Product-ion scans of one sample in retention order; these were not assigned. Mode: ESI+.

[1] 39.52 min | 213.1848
185.0200 27
156.9760 43
143.0791 19
141.0240 29
121.0460 20
111.0340 49
107.1251 19
98.9990 44
83.0410 40
81.0070 19
69.0230 100
66.9951 19
56.9490 58
54.9131 48

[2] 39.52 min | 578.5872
578.5870 100
565.0140 8
536.8800 18
494.6521 12
307.1810 5
123.1241 8
121.1020 6
97.1051 14
95.0750 19
85.1121 8
83.1051 13
71.0850 8
69.0401 6
66.9610 6

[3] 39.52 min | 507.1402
490.2340 14
479.7570 9
472.5000 11
465.7630 17
423.7910 28
412.0780 15
395.6741 9
382.1301 16
371.9320 7
353.7910 42
345.0771 6
236.8941 6
123.9760 24
123.0441 100

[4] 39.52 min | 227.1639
209.1800 7
185.1010 3
171.1110 3
157.0750 2
109.1161 3
107.0380 4
100.0731 9
95.1020 4
83.0090 52
81.0400 3
72.9751 23
68.9920 4
56.9421 3
54.9370 100

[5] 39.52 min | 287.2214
269.1930 55
175.2140 26
171.2240 24
161.0060 32
135.1540 23
124.9190 26
123.0340 24
111.1450 100
109.0450 28
99.0841 79
83.0930 29
71.0430 23
56.9431 33
54.9540 23

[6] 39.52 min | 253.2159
225.1820 19
197.0560 100
179.0570 29
141.0150 69
137.0441 19
123.0200 20
109.1330 36
99.0510 92
97.0291 26
95.0560 55
84.9921 25
83.0890 30
71.0980 28
57.0361 81

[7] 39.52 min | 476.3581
381.2520 15
369.1601 71
355.0340 12
313.1341 14
299.0520 85
295.1111 71
281.0331 16
239.0070 100
226.9250 16
225.0101 89
221.0901 74
167.0820 42
149.0791 51
73.0051 13

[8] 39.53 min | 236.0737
219.0780 100
218.0740 8
180.0331 62
179.0350 32
159.1361 8
152.1471 7
140.9850 36
104.1380 29
95.0090 50
74.0560 10
58.9300 11
57.9900 21
56.9980 65
55.9570 14

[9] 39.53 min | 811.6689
185.0871 11
184.0441 100
86.0020 5

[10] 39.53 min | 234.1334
216.9910 95
199.0321 11
173.0730 100
155.0010 88
146.9700 17
128.9890 9
111.1160 62
98.9840 11
93.0810 8
89.0140 21
83.0391 17
68.9500 9
56.9760 15
54.9760 16

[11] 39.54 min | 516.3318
498.3120 3
460.0540 4
415.2861 5
414.2770 6
404.0770 3
355.3311 28
354.9211 3
333.3491 3
327.1140 14
291.9481 3
133.1040 7
119.0930 27
102.1171 100
98.8871 3

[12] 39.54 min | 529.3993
526.3670 10
518.5640 11
512.7950 17
512.4530 10
502.1810 10
400.2040 11
369.3750 76
202.2460 12
185.1221 19
184.0540 100
127.0751 14
104.0571 62
87.9970 10
85.0950 9

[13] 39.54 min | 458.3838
412.2271 11
311.2941 12
308.2510 72
203.0081 43
199.0200 20
180.9931 29
153.1480 34
139.0030 13
127.1410 100
109.1061 25
106.9900 12
88.0270 28
85.0321 12
74.0330 22

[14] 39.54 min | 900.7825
644.4420 27
605.4800 37
604.4581 51
603.8090 28
603.5040 53
602.6061 100
601.4860 72
600.7501 41
573.2810 26
550.6250 37
184.0730 29
95.0590 28
83.0830 34
81.0370 50

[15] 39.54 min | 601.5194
265.1720 42
263.2440 37
135.1261 43
123.0940 36
121.1410 39
111.0891 23
109.1050 55
107.1441 24
95.1340 100
93.1180 25
83.0660 45
81.0790 93
69.0021 43
67.0301 45

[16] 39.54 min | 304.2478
287.3160 7
215.1301 24
199.1281 9
159.8640 10
143.1070 17
117.0130 8
113.1110 23
111.0830 100
99.0520 50
83.0821 9
81.0240 9
71.0380 7
69.0411 43
54.9580 11

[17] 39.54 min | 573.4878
239.2390 29
135.1021 34
121.0530 48
109.1380 51
107.0291 34
97.0620 26
96.0260 28
95.0940 100
93.0151 39
85.0030 30
83.0390 54
81.0060 86
71.0260 46
67.0020 47

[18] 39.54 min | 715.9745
607.0370 46
579.9061 57
543.9401 35
515.8980 38
511.8810 100
484.9261 28
469.8850 60
442.7670 34
427.8160 73
426.8270 26
400.7580 33
385.8360 58
384.8840 33
357.7450 31

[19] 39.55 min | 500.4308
458.4230 2
444.3730 3
427.3631 2
356.8421 2
203.1250 16
185.1280 5
102.1121 7
74.0800 100

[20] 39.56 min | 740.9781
740.9700 20
617.8160 42
535.8860 54
523.5010 19
508.9400 50
495.4711 40
494.2080 22
467.4341 74
466.9500 21
409.9830 17
184.9570 34
184.0060 100
183.1291 27
95.1200 19

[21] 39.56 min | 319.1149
301.2661 16
273.2890 10
217.1701 13
137.0650 18
135.1270 12
123.0621 22
121.0150 17
109.0590 25
99.0100 100
95.0950 21
85.0910 10
80.9750 24
66.9161 10
56.9580 15

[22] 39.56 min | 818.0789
552.8710 26
536.9450 12
525.8391 11
495.7171 13
468.8530 17
429.2100 13
384.6880 10
358.8420 10
355.1840 11
299.1230 10
184.9580 29
184.0950 100
124.9520 9
123.0071 11

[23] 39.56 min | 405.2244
345.1060 35
298.1850 53
297.1980 36
241.1150 35
227.9110 39
227.0141 84
225.9691 40
225.0681 30
223.0550 41
222.2350 29
221.8660 29
150.9980 27
148.9621 100
71.0320 54

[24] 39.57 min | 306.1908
245.8690 15
194.0351 7
150.9331 9
150.0840 7
113.0190 8
112.0430 7
99.0741 100
95.0460 12
88.0640 40
80.9070 8
74.0700 7
73.0030 29
71.0630 6
56.9371 11

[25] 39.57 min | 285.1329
268.9710 100
144.0330 28
143.0421 60
142.0780 29
99.0140 82
95.0430 26
89.0690 32
88.0500 57
85.0990 38
83.0721 38
81.0980 32
62.9440 33
56.9320 81
54.9700 30

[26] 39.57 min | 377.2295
360.1910 13
336.1780 100
335.2610 17
317.7970 9
223.0520 9
192.2311 9
185.1351 20
178.9180 9
166.1690 13
135.1171 9
134.0770 13
120.9321 10
105.0341 31
57.0241 10

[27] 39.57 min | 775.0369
715.1700 15
605.0660 13
577.9811 18
551.8600 9
541.9110 24
513.7850 21
509.9240 37
482.8780 13
467.9200 22
425.8680 17
355.7010 9
315.3060 100
314.3310 45
184.1060 18

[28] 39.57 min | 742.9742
620.3620 29
619.9700 90
619.5660 18
538.0410 75
537.6920 46
524.8671 17
510.7480 77
495.6520 64
494.8540 17
468.9210 18
468.5710 29
453.9101 50
411.7831 40
184.0051 100

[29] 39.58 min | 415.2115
346.1300 7
345.8000 16
309.3680 8
255.2241 5
216.0500 5
129.1151 11
123.1040 7
120.0181 100
111.0360 6
92.0370 8
91.1031 11
73.9751 8
72.9170 6
70.8961 8

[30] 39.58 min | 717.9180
607.9860 47
580.7940 40
544.9740 30
516.8460 33
512.8740 100
485.9980 27
484.8191 21
470.9520 59
443.7350 21
428.8220 57
401.7650 26
400.9830 19
386.6631 63
184.0870 39

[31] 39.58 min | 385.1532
301.0110 33
299.1080 25
241.0260 48
239.0510 31
228.8801 23
227.0210 100
226.0720 28
225.0390 50
223.0930 33
221.0840 26
167.0400 22
149.0750 24
91.0940 21
72.9230 23

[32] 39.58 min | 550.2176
511.0570 5
510.7240 14
468.8200 33
426.8370 53
384.8840 100
383.8201 6
356.6681 29
296.0561 5
241.0350 6
240.1080 6
239.0600 6
226.9660 5
223.1500 6
222.1570 6

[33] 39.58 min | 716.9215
607.0370 59
592.8830 31
579.9340 69
543.9431 42
515.8630 46
511.9350 100
484.9001 44
469.8960 73
468.8451 22
442.7530 34
427.8550 78
400.6840 30
385.7250 82
384.8510 35

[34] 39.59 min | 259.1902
259.1940 100
216.9880 23
202.9381 14
175.1780 40
149.0610 14
129.0450 18
123.0110 48
111.0631 22
107.0091 22
101.0091 38
99.0270 22
95.1181 13
57.0340 27
54.9260 22

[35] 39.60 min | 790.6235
772.1330 4
731.6160 9
649.4570 4
607.6100 9
573.6800 2
311.1771 3
221.1491 2
186.0171 14
185.0130 24
184.0430 100
146.9191 2
124.9191 4
106.8811 2
86.0931 7

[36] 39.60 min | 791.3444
577.5810 20
551.5270 26
549.6150 11
547.4800 30
523.6151 7
521.5071 26
519.4050 29
495.7000 17
493.5131 15
184.0130 100
109.1131 12
95.0160 7
86.0190 9
80.9480 12

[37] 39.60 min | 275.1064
257.1741 31
217.2000 11
197.1120 37
177.0440 11
165.1501 15
149.1790 13
133.1230 12
123.1340 36
109.0470 17
105.0001 100
94.9870 13
85.0600 12
81.0990 17
56.9180 12

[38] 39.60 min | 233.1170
217.1420 26
215.2550 26
214.8701 27
191.1390 28
177.0290 56
175.0360 21
163.0310 30
135.0510 21
107.1160 27
104.9940 16
95.0690 26
58.9631 43
56.9800 100
54.9860 20

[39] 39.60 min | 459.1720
383.2650 60
300.0530 56
299.1400 59
240.0970 75
238.9790 84
225.9980 91
225.0570 75
222.0691 39
221.0320 52
167.9370 41
166.9691 51
159.0331 100
150.0820 44
149.0401 69

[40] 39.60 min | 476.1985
372.0981 93
371.0930 29
301.9231 47
300.0160 43
298.2130 43
296.1860 28
241.0070 43
240.0910 54
238.9870 41
227.0971 45
226.0121 40
166.9781 25
148.9900 34
142.0441 100

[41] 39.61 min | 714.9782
604.9901 46
577.9160 47
541.8831 48
513.7271 20
509.8420 97
482.9380 34
467.8130 63
440.7780 33
439.8921 19
425.8480 75
424.9080 18
398.7080 18
383.7940 100
355.8870 18

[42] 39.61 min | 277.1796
260.9760 30
250.1331 45
235.9100 89
232.2320 45
222.0630 100
221.2031 29
218.0790 57
205.0800 33
204.0020 48
165.9990 46
162.0410 48
137.1091 35
59.9551 54
57.0010 97

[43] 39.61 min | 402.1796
314.1591 25
300.0320 47
296.0731 90
295.0781 38
240.0350 74
239.0661 49
225.9751 100
225.0500 79
222.0291 50
221.0830 39
171.1090 30
167.0680 24
100.0551 25
99.0281 81

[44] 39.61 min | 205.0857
190.9670 28
188.0781 66
178.0181 24
162.1790 25
150.0551 100
148.9950 39
148.0190 24
146.0660 27
142.0300 22
135.0890 25
133.0401 81
121.9680 44
87.9540 25
68.9931 39

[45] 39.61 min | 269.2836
213.0831 4
209.1140 3
111.1090 3
109.0560 3
99.0991 100
97.0950 6
95.0850 5
85.0950 4
83.0520 4
81.0741 5
71.0420 3
69.0291 5
57.0690 10
54.9921 30

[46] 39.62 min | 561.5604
543.4301 35
247.1780 36
237.1241 98
149.1180 51
139.0740 39
121.0570 50
111.0840 71
109.0950 37
97.1330 100
95.1120 57
83.0770 84
81.0300 50
71.0890 58
68.9950 76

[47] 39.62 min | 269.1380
228.0840 21
209.9940 12
158.0230 20
109.1341 12
100.0760 58
99.0680 100
97.0251 16
83.0320 14
81.0390 16
71.0980 29
69.0060 18
57.0321 69
55.9521 16
54.9760 46

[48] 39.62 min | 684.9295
620.8370 57
552.9261 35
534.9950 31
519.1100 32
510.7391 27
430.0870 96
429.0771 74
359.9740 100
358.7071 33
355.9641 44
354.9430 36
299.1210 44
224.9291 38
221.2670 28

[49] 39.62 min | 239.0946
225.1120 15
222.0410 100
212.0610 12
198.0561 17
184.0630 33
158.0691 12
141.9460 14
97.0400 24
95.0570 12
91.0570 23
89.0611 15
72.9910 25
56.9300 27
54.9190 21

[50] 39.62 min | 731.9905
716.1780 18
697.6250 20
592.0520 18
578.9760 33
574.5530 17
542.9041 14
537.1520 25
515.0131 26
510.9441 25
482.9040 16
465.8790 16
386.3440 17
384.9070 15
184.0221 100

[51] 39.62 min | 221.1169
180.0251 11
166.0620 12
162.0370 16
138.0630 8
95.9641 8
95.0241 11
92.0301 60
91.1011 100
88.0530 7
86.9941 8
75.0230 5
73.9790 48
72.9901 85
56.9991 9

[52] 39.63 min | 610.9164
510.9110 17
468.7841 15
426.7581 26
401.9510 8
356.7620 9
355.9570 100
355.1390 46
299.7371 8
299.1490 13
286.0150 9
239.1210 9
238.8090 9
221.1300 8
73.0460 9

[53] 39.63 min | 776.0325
716.0261 54
606.0051 44
591.8661 19
578.8961 44
542.8730 48
526.9340 23
514.7791 41
510.9440 100
484.0950 18
468.9090 58
441.8450 29
426.8181 73
384.8110 49
356.7780 27

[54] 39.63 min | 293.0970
247.2110 6
236.9871 8
209.1111 7
197.0520 14
193.0750 7
180.9220 5
151.0990 6
148.9840 25
123.0561 100
109.0991 5
107.0931 6
100.9181 61
81.0361 7
58.9770 8

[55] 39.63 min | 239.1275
221.1021 100
197.2000 9
137.1120 13
133.1061 15
123.0051 14
109.1460 21
105.0530 41
95.1261 22
91.0930 63
89.0800 30
83.0550 11
73.0440 43
71.0350 14
56.9861 33

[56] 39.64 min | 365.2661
323.0821 14
259.0451 16
197.0930 32
171.0020 17
159.0750 100
157.0330 97
123.1620 28
109.1211 28
97.0100 16
95.0610 31
85.0890 14
81.0170 25
68.9960 15
56.9060 17

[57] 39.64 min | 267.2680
225.0930 14
165.0451 12
149.0750 18
137.0100 11
123.1091 26
121.0490 15
109.0861 31
100.9510 14
99.0590 18
97.0190 21
95.0790 23
82.9890 16
69.0220 20
57.0210 100

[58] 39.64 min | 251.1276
233.1050 14
209.0940 7
191.1530 4
153.0520 8
148.9510 27
135.0720 6
121.0570 4
120.0200 8
109.1220 4
98.9161 23
95.0150 18
80.9800 4
58.9501 100
56.9270 16

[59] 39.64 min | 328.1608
252.0121 8
239.0621 100
233.9100 7
227.0210 6
225.1260 41
221.0910 74
152.9990 5
98.9810 13
91.0350 7
88.0720 4
83.0570 5
72.9461 7
69.1031 4
56.9921 12

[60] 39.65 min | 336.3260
319.0990 56
318.2910 57
276.0820 43
201.9061 47
149.0330 75
111.1220 68
109.0351 95
95.1030 85
89.0580 48
85.0560 61
83.0370 86
80.9860 100
69.0120 91
56.9450 97

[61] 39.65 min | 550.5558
424.7350 8
382.7260 13
369.1170 38
355.0150 8
299.0140 33
295.1360 34
281.1150 8
239.0421 100
224.9960 47
221.0700 86
167.0980 20
149.0891 25
80.9880 8
73.0490 12

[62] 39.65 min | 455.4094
437.3730 11
437.0600 11
386.1310 13
385.6831 12
357.9141 34
355.7370 21
231.0500 100
213.2070 19
167.0301 21
149.1110 27
143.1501 10
135.0130 9
97.0990 11
71.0630 13

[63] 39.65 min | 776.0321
718.0200 100
608.1830 51
580.9230 55
544.8540 64
529.0390 36
516.8890 52
513.0510 68
512.7321 83
470.8921 79
469.8110 27
428.8440 78
427.8830 27
401.6660 35
386.8140 53

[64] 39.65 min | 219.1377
173.9850 15
160.0570 3
156.0780 24
155.0090 6
111.9980 16
111.0510 9
101.0100 5
100.0220 100
83.9470 5
83.0490 5
69.9190 3
58.9661 4
55.9800 5
54.9320 5

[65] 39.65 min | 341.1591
325.0010 36
323.1970 4
285.1741 5
281.0840 3
99.0110 100
95.0930 7
90.9950 69
83.0740 4
81.0400 7
74.9600 4
72.9970 68
71.0830 5
57.0720 10
54.9230 20

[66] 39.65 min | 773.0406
712.9011 54
602.9650 40
588.8151 39
575.8951 55
539.8850 41
511.9180 42
507.9190 100
465.8740 84
423.8320 33
295.1240 33
239.0381 67
225.0880 49
221.1140 65
184.1151 64

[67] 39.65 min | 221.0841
208.9950 10
205.1131 5
181.0171 5
176.9700 8
148.9330 100
123.1310 4
121.0070 6
95.0610 4
93.0141 14
91.0580 23
75.0441 9
72.9721 24
56.9610 4
44.9030 4

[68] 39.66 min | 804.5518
745.4720 30
663.4810 4
622.3571 3
621.5770 100
607.5230 9
599.5580 8
551.6960 2
551.3000 11
495.2531 9
313.2580 3
183.9820 14
146.9820 13
86.0710 8

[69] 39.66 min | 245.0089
227.1010 38
216.9310 70
203.1200 35
175.0181 34
170.9370 23
162.9570 98
161.1310 49
160.8070 43
158.9520 32
144.9171 46
99.1200 94
84.0300 63
83.0281 74
54.9631 100

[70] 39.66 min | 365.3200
347.2880 17
323.0791 12
265.3100 13
196.9900 21
160.9401 12
159.0370 84
157.0440 100
123.0860 15
97.0950 13
95.0510 16
88.0730 13
83.0540 13
80.9681 13
68.9950 18

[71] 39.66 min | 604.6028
586.6380 23
498.8610 24
456.7050 35
429.8460 15
414.7050 26
401.7691 19
386.8760 27
299.2141 16
264.2930 100
111.0940 17
109.0880 28
97.0831 42
85.0640 15
83.0820 27

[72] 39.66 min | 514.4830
468.9060 6
430.8521 4
426.8320 15
426.5130 6
402.7681 6
399.8500 7
398.9200 6
384.8410 48
384.1740 5
357.0901 14
356.7520 26
356.3690 6
99.9991 15
88.0421 100

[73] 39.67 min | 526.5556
485.0320 22
476.7761 11
442.8730 22
400.7990 100
372.9060 25
371.7510 12
356.9330 15
285.1851 20
257.3100 98
229.2321 12
133.0220 15
101.9461 14
100.0581 35
88.9970 17

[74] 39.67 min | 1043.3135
585.0110 21
552.9581 100
551.9890 28
525.8600 38
510.9540 58
482.9100 14
468.8130 59
467.7810 11
441.7320 13
426.7790 42
399.9151 27
384.7140 45
372.0531 12
356.7500 28

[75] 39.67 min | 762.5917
186.0630 11
185.0850 27
184.1221 100
86.0630 4

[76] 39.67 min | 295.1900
277.1551 2
249.1261 3
228.9210 2
226.9400 16
225.0031 100
221.1790 5
175.1310 3
123.0810 2
90.9901 23
73.0001 21
57.0171 12

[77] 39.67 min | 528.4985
510.3930 35
457.1880 18
402.8910 20
386.6670 23
309.3430 16
285.1480 19
259.1990 22
258.1570 22
184.0440 37
133.1270 16
109.0830 18
89.0510 26
86.0600 18
85.0850 100

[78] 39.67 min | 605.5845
570.5810 70
346.3581 100
299.2650 81
264.2731 10
247.2330 5
135.0791 6
111.1241 6
109.0670 7
97.1080 11
85.0240 5
82.9970 7
80.9260 9
68.9521 6
67.0341 9

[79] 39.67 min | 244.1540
215.9601 15
198.0891 7
188.0901 7
184.2060 4
170.0511 6
163.0490 6
159.8811 16
157.9541 5
114.0331 5
111.9711 7
83.0611 100
73.0260 19
56.9581 6
55.0061 76

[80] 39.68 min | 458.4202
402.3541 14
387.1960 12
308.2860 86
203.0560 34
199.1100 13
185.0931 13
181.0741 29
153.0961 15
133.0030 13
127.1640 100
121.1231 12
109.1050 21
88.1050 31
74.0050 15

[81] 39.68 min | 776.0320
718.9240 64
609.0440 38
605.0131 26
581.9530 34
567.1411 44
545.8750 58
541.0571 27
524.9720 44
517.7770 48
516.5630 36
513.7870 100
472.0421 59
428.7660 27
426.8321 27

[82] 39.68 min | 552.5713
496.2860 64
468.9271 40
440.2210 54
426.8110 95
384.9360 96
384.4010 100
371.0911 22
356.7590 41
241.2101 20
240.1810 15
238.9880 31
223.1350 23
221.1320 30
166.8950 14

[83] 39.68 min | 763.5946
746.3431 3
745.4581 2
286.2791 7
187.0291 4
186.0090 21
185.0550 33
184.1040 100
86.0300 7

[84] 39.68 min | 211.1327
183.1270 55
169.0520 38
164.9540 35
155.1150 72
150.9491 34
148.9890 37
137.0750 47
123.1240 51
108.9930 41
105.0390 100
95.1210 71
90.9990 40
69.0191 34
57.0280 49

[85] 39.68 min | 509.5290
425.6870 70
397.8580 34
397.4480 28
383.8090 39
383.3400 17
285.3000 32
257.2570 100
229.1851 16
109.1430 13
97.1330 19
95.0910 20
85.0691 32
70.9990 20
56.9520 22

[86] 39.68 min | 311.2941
293.1610 3
269.0730 3
238.9430 100
225.0130 38
221.0941 68
135.1810 4
111.1011 5
97.0721 5
91.0900 15
85.1161 3
83.0080 6
73.0080 20
69.0930 4
56.9550 10

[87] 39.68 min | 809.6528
750.6490 11
626.6071 23
604.6380 4
185.1400 13
184.0930 100
147.0040 7

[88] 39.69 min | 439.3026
421.2510 8
397.2950 3
393.1180 3
383.1161 98
379.2640 13
327.1031 100
122.9841 3
121.0701 6
111.0270 4
99.0100 4
85.0941 5
80.9411 5
71.0450 4
57.0130 15

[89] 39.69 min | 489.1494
471.2570 12
418.8741 49
411.1380 67
400.9830 29
377.1000 13
328.3121 14
166.9751 16
148.9010 10
133.0870 13
123.0260 85
120.1141 11
105.0740 100
90.9900 12
74.0530 19

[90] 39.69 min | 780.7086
721.5131 50
597.5651 94
575.6530 23
549.3500 4
535.4960 8
521.5720 8
509.4200 9
507.5490 7
481.4500 6
465.1841 5
184.0710 100
146.9861 48
95.1020 5
81.0850 4

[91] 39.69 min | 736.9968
659.0630 100
619.7430 50
616.7110 21
608.8990 26
558.1010 22
552.9120 40
549.9990 22
526.0240 26
514.8120 28
510.9360 23
468.8611 25
426.8430 37
399.2480 25
184.0461 31

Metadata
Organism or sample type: Homo sapiens
Mass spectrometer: Orbitrap Eclipse
Method: MS/MS in quadrupole linear ion trap
Material: plasma (NIST SRM 1950 reference material)
Title: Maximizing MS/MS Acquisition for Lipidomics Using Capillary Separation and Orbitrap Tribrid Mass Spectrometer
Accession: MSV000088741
